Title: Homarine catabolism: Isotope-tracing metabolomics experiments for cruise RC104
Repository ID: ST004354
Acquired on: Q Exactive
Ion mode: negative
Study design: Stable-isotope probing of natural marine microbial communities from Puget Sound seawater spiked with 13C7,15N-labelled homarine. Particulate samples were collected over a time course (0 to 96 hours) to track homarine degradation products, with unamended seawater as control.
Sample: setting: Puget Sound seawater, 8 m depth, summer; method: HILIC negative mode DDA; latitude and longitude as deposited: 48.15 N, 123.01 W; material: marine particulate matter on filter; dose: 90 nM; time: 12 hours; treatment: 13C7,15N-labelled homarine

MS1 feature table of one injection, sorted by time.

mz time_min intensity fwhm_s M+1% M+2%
198.9537 4.10 1.2e4 7 - -
175.0616 4.14 2.1e4 26 - -
92.0241 4.16 7.6e4 5 - -
105.0445 4.16 6.6e4 7 - -
121.0507 4.16 6.3e4 5 - -
148.0506 4.16 6.0e4 6 - -
212.8742 4.16 5.4e4 27 - -
211.2789 4.16 5.4e4 27 - -
134.0348 4.16 5.1e4 5 - -
133.0507 4.16 4.7e4 6 - -
130.0398 4.16 4.4e4 17 - -
118.0398 4.16 4.0e4 6 - -
131.0350 4.16 3.9e4 6 - -
61.0362 4.16 3.7e4 19 - -
147.0665 4.16 3.6e4 12 - -
171.0666 4.16 3.6e4 8 - -
122.0348 4.16 3.5e4 6 - -
159.0665 4.16 3.0e4 10 - -
146.0713 4.16 2.8e4 16 - -
212.3616 4.16 1.2e4 35 - -
135.0552 4.16 1.1e4 10 - -
112.9843 4.18 1.8e4 114 - -
95.9844 4.18 1.2e4 28 - -
172.9570 4.20 4.4e4 147 - -
62.9991 4.20 1.4e4 14 - -
211.7865 4.20 1.3e4 22 - -
61.0026 4.23 1.7e4 74 - -
357.0613 4.25 1.6e4 30 - -
76.9867 4.25 1.4e4 12 - -
158.9553 4.25 1.4e4 59 - -
157.0859 4.25 1.4e4 9 - -
168.0591 4.25 1.2e4 11 - -
134.8640 4.25 1.1e4 15 - -
120.0555 4.27 6.5e4 6 - -
145.0508 4.27 5.6e4 5 - -
155.0009 4.27 3.9e4 25 - -
133.0508 4.27 3.2e4 9 - -
157.0510 4.27 3.0e4 5 - -
100.0391 4.27 2.0e4 18 - -
108.0190 4.27 1.6e4 19 - -
94.0285 4.27 1.2e4 10 - -
211.9114 4.29 3.0e4 20 - -
294.1790 4.29 1.3e4 9 - -
61.0167 4.31 7.2e4 23 - -
188.0919 4.31 2.0e4 21 - -
211.0664 4.31 1.4e4 24 - -
87.0074 4.33 6.2e4 31 - -
114.0184 4.33 2.8e4 10 - -
103.9976 4.33 1.8e4 13 - -
212.1332 4.35 2.0e4 13 - -
63.9912 4.35 1.4e4 19 - -
185.0115 4.37 1.6e4 10 - -
212.0251 4.37 1.5e4 13 - -
212.0164 4.39 3.7e4 20 - -
103.0387 4.39 2.3e4 13 - -
141.0003 4.41 7.8e4 44 - -
312.0110 4.41 1.2e4 47 - -
76.9900 4.44 1.4e4 22 - -
178.0262 4.46 2.1e4 10 - -
120.0555 4.51 7.3e4 8 - -
111.0551 4.51 6.1e4 5 - -
130.0399 4.51 5.6e4 5 - -
148.0505 4.51 5.4e4 5 - -
150.0662 4.51 5.4e4 12 - -
131.0351 4.51 5.1e4 6 - -
65.0132 4.51 4.9e4 10 - -
136.0505 4.51 4.6e4 6 - -
110.0347 4.51 4.4e4 8 - -
159.0666 4.51 4.1e4 5 - -
108.0554 4.51 4.0e4 6 - -
163.0615 4.51 3.9e4 6 - -
121.0507 4.51 3.8e4 6 - -
138.0661 4.51 3.7e4 14 - -
147.0665 4.51 3.7e4 6 - -
133.0508 4.51 3.6e4 5 - -
124.0504 4.51 3.6e4 18 - -
157.0510 4.51 3.5e4 5 - -
118.0398 4.51 3.2e4 20 - -
139.0059 4.51 3.2e4 17 - -
65.9972 4.51 2.9e4 30 - -
146.0712 4.51 2.8e4 5 - -
134.0711 4.51 2.8e4 8 - -
96.0553 4.51 2.4e4 8 - -
93.0081 4.51 2.1e4 26 - -
113.0344 4.51 2.0e4 12 - -
177.0773 4.51 2.0e4 19 - -
149.0458 4.51 1.6e4 10 - -
189.0774 4.51 1.5e4 17 - -
119.0601 4.51 1.4e4 19 - -
90.0084 4.51 1.4e4 9 - -
108.9951 4.55 1.5e4 35 - -
115.0388 4.57 8.6e4 43 - -
88.0391 4.57 4.3e4 137 - -
207.0868 4.57 1.9e4 23 - -
198.9536 4.57 1.2e4 14 - -
61.0260 4.57 1.2e4 13 - -
160.0142 4.59 1.2e4 42 - -
212.0939 4.61 8.2e4 34 - -
118.9408 4.61 1.8e4 58 - -
212.1228 4.61 1.7e4 99 - -
169.9278 4.61 1.2e4 51 - -
62.9992 4.61 1.2e4 9 - -
145.0509 4.63 7.0e4 9 - -
133.0508 4.63 4.5e4 5 - -
144.0556 4.63 2.7e4 11 - -
250.0363 4.66 1.4e4 44 - -
297.1526 4.66 1.2e4 12 - -
77.9683 4.66 1.2e4 41 - -
103.9976 4.68 1.4e4 25 - -
152.0376 4.68 1.3e4 19 - -
61.0167 4.70 7.7e4 18 - -
211.0664 4.70 1.5e4 8 - -
139.0026 4.70 1.1e4 13 - -
211.9113 4.74 3.2e4 17 - -
131.0351 4.74 2.1e4 30 - -
241.2170 4.74 1.2e4 9 - -
132.8667 4.76 2.0e4 17 - -
61.0254 4.76 1.8e4 41 - -
124.0003 4.76 1.6e4 47 - -
96.9761 4.78 8.0e4 60 - -
114.9333 4.78 1.1e4 32 - -
61.1149 4.83 8.2e4 5 - -
281.2483 4.83 1.9e4 89 - -
135.0494 4.83 1.7e4 30 - -
221.1539 4.85 5.0e4 27 - -
212.1306 4.85 3.8e4 14 - -
126.9035 4.87 2.3e4 5 - -
211.2790 4.90 5.6e4 20 - -
212.8741 4.90 5.2e4 39 - -
160.9532 4.90 1.6e4 20 - -
74.9924 4.91 5.1e4 16 - -
211.9124 4.91 1.8e4 12 - -
73.0282 4.93 6.1e4 22 - -
154.0863 4.93 4.7e4 79 - -
74.0234 4.93 1.4e4 20 - -
115.0039 4.93 1.3e4 40 - -
123.0188 4.93 1.2e4 25 - -
125.0344 4.96 1.2e4 15 - -
61.0259 4.96 1.1e4 12 - -
135.0430 4.98 2.0e4 34 - -
143.0702 4.98 1.5e4 11 - -
61.0202 4.98 1.3e4 20 - -
61.0040 4.98 1.2e4 13 - -
207.0657 5.00 3.9e4 65 - -
95.9843 5.02 1.3e4 10 - -
215.8369 5.04 1.4e4 37 - -
337.3303 5.04 1.2e4 60 - -
273.9168 5.07 1.7e4 8 - -
211.7864 5.07 1.3e4 40 - -
158.9554 5.09 1.3e4 42 - -
131.0702 5.11 1.3e4 17 - -
355.1870 5.11 1.3e4 64 - -
252.9299 5.14 2.5e4 48 - -
103.9189 5.14 1.2e4 44 - -
316.9207 5.18 2.8e4 27 - -
273.0761 5.18 2.0e4 21 - -
186.9048 5.18 1.6e4 44 - -
101.0231 5.18 1.4e4 16 - -
129.0181 5.20 3.6e4 30 - -
61.0019 5.20 2.2e4 20 - -
210.9456 5.20 1.8e4 24 - -
265.1572 5.20 1.3e4 17 - -
145.0508 5.22 6.0e4 11 - -
107.0431 5.22 4.7e4 13 - -
121.0507 5.22 3.3e4 18 - -
147.0665 5.22 3.1e4 18 - -
171.0667 5.22 2.6e4 24 - -
164.9629 5.22 1.9e4 30 - -
61.0033 5.22 1.3e4 21 - -
248.8932 5.24 4.2e4 22 - -
61.0360 5.24 3.7e4 26 - -
212.0187 5.24 2.8e4 15 - -
161.9126 5.24 1.4e4 29 - -
225.9262 5.24 1.4e4 27 - -
243.8989 5.26 5.3e4 30 - -
245.8944 5.26 2.6e4 14 - -
186.9577 5.26 2.1e4 17 - -
117.9274 5.26 1.4e4 64 - -
141.0002 5.29 7.4e4 69 - -
167.9516 5.29 2.2e4 41 - -
250.8914 5.29 2.2e4 16 - -
131.0702 5.29 1.3e4 36 - -
61.0167 5.31 8.4e4 21 - -
231.9429 5.31 3.8e4 26 - -
62.9912 5.31 1.5e4 22 - -
158.9553 5.31 1.2e4 7 - -
157.0148 5.33 7.0e4 127 - -
212.0169 5.33 3.8e4 61 - -
118.0398 5.33 3.0e4 17 - -
207.9444 5.33 2.6e4 50 - -
241.8985 5.33 1.8e4 38 - -
211.0664 5.33 1.7e4 33 - -
120.0554 5.35 5.5e4 8 - -
134.0348 5.35 4.8e4 29 - -
159.0664 5.35 3.0e4 15 - -
144.0556 5.35 1.6e4 8 - -
137.0345 5.35 1.2e4 28 - -
61.0189 5.38 3.4e4 9 - -
61.9980 5.38 2.4e4 15 - -
61.0254 5.38 2.2e4 29 - -
401.8983 5.38 2.0e4 30 - -
61.8612 5.38 1.8e4 13 - -
212.1325 5.42 3.3e4 10 - -
131.0351 5.44 1.9e4 12 - -
156.9955 5.44 1.4e4 11 - -
163.0616 5.46 2.0e4 18 - -
61.0167 5.49 5.1e4 15 - -
149.0597 5.49 1.2e4 20 - -
132.0191 5.49 1.2e4 50 - -
236.1243 5.51 1.8e4 40 - -
171.1016 5.51 1.1e4 17 - -
61.0359 5.53 4.5e4 11 - -
101.9795 5.53 3.7e4 48 - -
71.0125 5.55 2.6e4 28 - -
212.3617 5.55 1.3e4 12 - -
292.9225 5.57 1.3e4 25 - -
156.0556 5.57 1.2e4 11 - -
215.0092 5.59 5.2e4 65 - -
125.0344 5.59 1.9e4 60 - -
124.9828 5.59 1.6e4 27 - -
95.9842 5.62 1.2e4 21 - -
61.1149 5.64 8.1e4 7 - -
212.0252 5.64 1.8e4 158 - -
211.7866 5.64 1.2e4 19 - -
61.0139 5.66 1.4e4 37 - -
61.9979 5.68 3.8e4 41 - -
124.0003 5.68 1.2e4 72 - -
96.9761 5.71 7.7e4 35 - -
265.1572 5.77 1.4e4 21 - -
61.1149 5.79 7.5e4 8 - -
211.2783 5.79 4.2e4 31 - -
235.9531 5.79 1.9e4 133 - -
158.9553 5.79 1.5e4 92 - -
145.0509 5.82 7.9e4 5 - -
105.0445 5.82 6.2e4 9 - -
130.0398 5.82 4.6e4 8 - -
136.0505 5.82 4.1e4 5 - -
96.0554 5.82 3.2e4 7 - -
157.0511 5.82 3.2e4 8 - -
148.0505 5.82 3.1e4 20 - -
159.0662 5.82 2.9e4 8 - -
273.9167 5.82 1.5e4 42 - -
149.0597 5.82 1.4e4 19 - -
61.0020 5.82 1.1e4 8 - -
73.0282 5.84 5.7e4 48 - -
76.9900 5.84 1.2e4 27 - -
143.1066 5.86 4.9e4 199 - -
61.0255 5.86 1.6e4 21 - -
61.1150 5.88 8.3e4 8 - -
74.9925 5.88 5.5e4 65 - -
212.8740 5.88 4.2e4 17 - -
152.0376 5.88 2.3e4 14 - -
215.0671 5.91 1.4e4 12 - -
91.0387 5.93 2.4e4 22 - -
202.0509 5.95 1.2e4 29 - -
241.2168 5.95 1.2e4 11 - -
171.1017 5.97 1.2e4 62 - -
212.1308 6.00 4.1e4 78 - -
107.9328 6.00 2.0e4 12 - -
154.0863 6.02 4.8e4 92 - -
224.0454 6.02 1.9e4 31 - -
132.0555 6.04 7.3e4 8 - -
211.9115 6.04 3.5e4 35 - -
131.0349 6.04 2.8e4 7 - -
108.0554 6.04 2.1e4 11 - -
163.0613 6.04 2.1e4 9 - -
93.0081 6.04 1.8e4 11 - -
474.2852 6.04 1.5e4 37 - -
76.9867 6.04 1.4e4 11 - -
65.9972 6.04 1.4e4 26 - -
92.0240 6.06 5.1e4 7 - -
212.2362 6.06 3.5e4 12 - -
186.0776 6.06 1.9e4 12 - -
171.0667 6.06 1.6e4 7 - -
108.0190 6.06 1.5e4 11 - -
112.9843 6.06 1.5e4 23 - -
162.0663 6.06 1.4e4 9 - -
143.0564 6.09 3.9e4 22 - -
61.1148 6.09 3.6e4 9 - -
212.8766 6.09 1.2e4 8 - -
136.0392 6.11 5.1e4 30 - -
143.0627 6.11 1.6e4 25 - -
236.1243 6.13 1.5e4 74 - -
99.0664 6.13 1.4e4 12 - -
61.0195 6.13 1.2e4 15 - -
238.1273 6.15 2.3e4 36 - -
61.0041 6.15 1.2e4 41 - -
61.1150 6.17 7.8e4 11 - -
211.2790 6.17 4.4e4 11 - -
212.8740 6.17 4.3e4 11 - -
172.0064 6.17 2.8e4 20 - -
211.7863 6.17 1.4e4 21 - -
149.0597 6.20 1.6e4 8 - -
265.1572 6.22 1.3e4 12 - -
95.9843 6.22 1.2e4 34 - -
306.0576 6.24 2.2e4 32 - -
297.1524 6.24 1.2e4 25 - -
355.1871 6.27 2.1e4 56 - -
61.0363 6.29 2.9e4 29 - -
212.0178 6.31 3.9e4 35 - -
212.2374 6.31 2.9e4 6 - -
133.0506 6.31 2.0e4 10 - -
179.9574 6.31 1.7e4 19 - -
294.1788 6.31 1.5e4 30 - -
160.0141 6.31 1.2e4 20 - -
243.0618 6.33 2.6e4 17 - -
117.0544 6.37 1.6e4 68 - -
111.0187 6.39 5.4e4 36 - -
163.0613 6.39 2.1e4 27 - -
95.9844 6.39 1.3e4 9 - -
164.0706 6.44 6.0e4 27 - -
134.9721 6.44 1.5e4 29 - -
79.9560 6.46 1.8e4 11 - -
92.0241 6.48 5.7e4 11 - -
65.0132 6.48 4.1e4 5 - -
82.0285 6.50 5.8e4 13 - -
111.0550 6.50 3.9e4 5 - -
144.0555 6.50 1.7e4 29 - -
212.8763 6.50 1.4e4 18 - -
77.9683 6.50 1.2e4 17 - -
113.0344 6.50 1.1e4 35 - -
61.1148 6.52 4.7e4 6 - -
156.9954 6.52 1.2e4 9 - -
145.0508 6.57 6.2e4 11 - -
133.0507 6.57 3.6e4 8 - -
118.0398 6.57 3.4e4 5 - -
150.0662 6.57 3.3e4 18 - -
131.0351 6.57 3.3e4 13 - -
157.0509 6.57 2.8e4 33 - -
171.0667 6.57 2.5e4 29 - -
159.0666 6.57 2.5e4 9 - -
90.0264 6.57 2.4e4 21 - -
162.0662 6.57 2.3e4 16 - -
175.0615 6.57 1.8e4 8 - -
173.0824 6.57 1.4e4 20 - -
93.0081 6.59 1.6e4 30 - -
61.0165 6.61 3.8e4 12 - -
132.0191 6.61 1.2e4 25 - -
61.1149 6.64 7.6e4 12 - -
211.2786 6.64 4.0e4 22 - -
125.8991 6.64 2.9e4 50 - -
334.8958 6.64 1.2e4 13 - -
204.9124 6.66 3.3e4 46 - -
157.0101 6.66 1.3e4 33 - -
212.0180 6.68 3.4e4 24 - -
172.1209 6.68 2.0e4 29 - -
108.0190 6.68 1.4e4 46 - -
98.9325 6.68 1.1e4 38 - -
61.0167 6.70 7.2e4 10 - -
244.9054 6.72 1.9e4 46 - -
116.0785 6.72 1.4e4 10 - -
188.9385 6.74 6.8e4 72 - -
272.0184 6.74 1.7e4 51 - -
162.9590 6.76 7.8e4 82 - -
96.9761 6.76 7.6e4 50 - -
61.0167 6.76 6.7e4 7 - -
166.9564 6.76 4.3e4 89 - -
61.0360 6.76 3.6e4 20 - -
104.9267 6.76 2.6e4 14 - -
138.9404 6.76 1.5e4 56 - -
99.9245 6.76 1.4e4 34 - -
95.9843 6.76 1.2e4 22 - -
172.9569 6.79 4.2e4 53 - -
61.0255 6.79 1.8e4 34 - -
149.0597 6.79 1.3e4 25 - -
87.0438 6.81 7.7e4 206 - -
228.9314 6.81 4.9e4 62 - -
65.9972 6.81 2.2e4 12 - -
61.0030 6.81 1.9e4 42 - -
194.9389 6.81 1.4e4 19 - -
312.0109 6.81 1.4e4 10 - -
211.2789 6.83 5.2e4 21 - -
170.9959 6.83 1.4e4 22 - -
87.0074 6.83 1.2e4 65 - -
133.0508 6.85 3.1e4 25 - -
140.9852 6.85 2.6e4 23 - -
159.0664 6.85 2.2e4 6 - -
212.0259 6.87 1.6e4 24 - -
122.9663 6.89 7.9e4 60 - -
141.0002 6.91 8.3e4 47 - -
212.1238 6.91 1.3e4 12 - -
134.8650 6.94 1.3e4 12 - -
160.0142 6.94 1.2e4 13 - -
96.9761 6.96 6.9e4 8 - -
105.9346 6.96 3.5e4 24 - -
96.9343 6.96 2.1e4 103 - -
160.9533 6.96 1.5e4 28 - -
77.9684 6.96 1.1e4 7 - -
152.0455 6.96 1.1e4 8 - -
211.9111 6.98 3.4e4 7 - -
212.2365 6.98 3.4e4 13 - -
152.0012 7.03 2.2e4 33 - -
101.0231 7.03 1.6e4 19 - -
119.0338 7.03 1.4e4 12 - -
134.9594 7.03 1.3e4 21 - -
135.0301 7.05 2.3e4 23 - -
222.9106 7.05 1.5e4 24 - -
61.0167 7.07 7.1e4 9 - -
154.9463 7.07 1.7e4 104 - -
138.9403 7.07 1.2e4 9 - -
